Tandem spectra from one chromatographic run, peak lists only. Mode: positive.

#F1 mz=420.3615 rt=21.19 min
75.044(17%);
83.083(8%);
93.056(14%);
97.103(9%);
111.080(8%);
117.054(100%);
118.058(6%);
121.101(7%);
135.117(18%);
149.129(7%);
275.275(12%);
293.283(17%);
367.320(10%);
385.325(17%)

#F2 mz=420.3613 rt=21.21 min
69.067(7%);
75.043(7%);
93.054(18%);
95.085(9%);
97.099(11%);
109.096(8%);
117.054(100%);
121.099(8%);
135.115(12%);
149.130(6%);
275.270(21%);
293.288(15%);
367.322(9%);
385.329(10%)

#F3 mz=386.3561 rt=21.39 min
62.059(100%);
69.069(14%);
70.028(14%);
71.084(10%);
83.084(18%);
88.039(26%);
88.057(11%);
117.053(21%);
121.100(11%);
135.113(10%);
350.337(13%);
351.318(9%);
368.354(57%);
369.360(14%)

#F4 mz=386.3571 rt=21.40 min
62.060(100%);
69.069(12%);
70.028(17%);
83.083(12%);
85.101(9%);
88.039(24%);
95.089(8%);
111.117(10%);
117.053(18%);
121.100(11%);
350.338(16%);
351.317(14%);
368.351(55%);
369.356(12%)

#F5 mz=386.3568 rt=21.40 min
62.061(92%);
83.083(19%);
88.036(41%);
97.100(15%);
109.100(13%);
111.121(14%);
117.055(17%);
121.099(12%);
135.116(13%);
289.285(11%);
350.340(16%);
351.329(16%);
368.353(100%);
369.350(28%)

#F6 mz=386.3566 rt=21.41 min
62.060(100%);
69.070(16%);
70.027(15%);
81.069(9%);
83.084(20%);
88.040(34%);
97.101(11%);
117.053(11%);
135.115(14%);
289.292(13%);
350.335(15%);
351.331(20%);
368.353(84%);
369.354(28%)

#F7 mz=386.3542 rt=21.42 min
62.061(100%);
70.026(14%);
81.075(7%);
83.087(13%);
85.102(8%);
88.039(38%);
95.087(12%);
97.100(23%);
117.055(19%);
350.348(11%);
351.323(8%);
352.328(8%);
368.351(78%);
369.353(23%)

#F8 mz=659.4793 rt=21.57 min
149.056(14%);
255.205(12%);
257.224(39%);
258.232(15%);
275.237(26%);
285.222(40%);
303.228(100%);
304.237(19%);
587.444(24%);
588.453(12%);
604.442(23%);
605.456(43%);
606.455(22%);
624.483(12%)

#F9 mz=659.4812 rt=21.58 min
257.227(50%);
275.237(32%);
276.236(10%);
283.206(17%);
285.219(49%);
301.213(14%);
303.232(100%);
304.232(24%);
587.435(25%);
588.451(12%);
603.435(21%);
604.450(18%);
605.456(36%);
606.457(26%)

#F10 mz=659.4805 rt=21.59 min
257.225(68%);
258.234(18%);
273.216(22%);
275.237(37%);
285.222(80%);
286.226(21%);
301.217(29%);
303.231(100%);
304.236(29%);
587.444(42%);
603.444(28%);
604.436(42%);
605.451(74%);
606.463(23%)

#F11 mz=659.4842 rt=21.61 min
255.210(18%);
257.225(48%);
273.217(22%);
275.234(49%);
283.206(17%);
285.220(72%);
301.219(24%);
303.231(100%);
304.233(35%);
587.437(30%);
603.443(40%);
604.447(36%);
605.458(65%);
606.452(37%)

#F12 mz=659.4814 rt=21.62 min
257.226(78%);
273.220(28%);
275.236(58%);
285.221(100%);
286.224(24%);
301.211(34%);
303.232(100%);
304.236(38%);
587.452(35%);
588.473(23%);
603.439(47%);
604.441(55%);
605.451(77%);
606.452(47%)

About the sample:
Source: Eremophila viscida
Mass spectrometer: micrOTOF-Q II
Setting: eremean
Phylogenetic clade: h
Material: leaf extract
Data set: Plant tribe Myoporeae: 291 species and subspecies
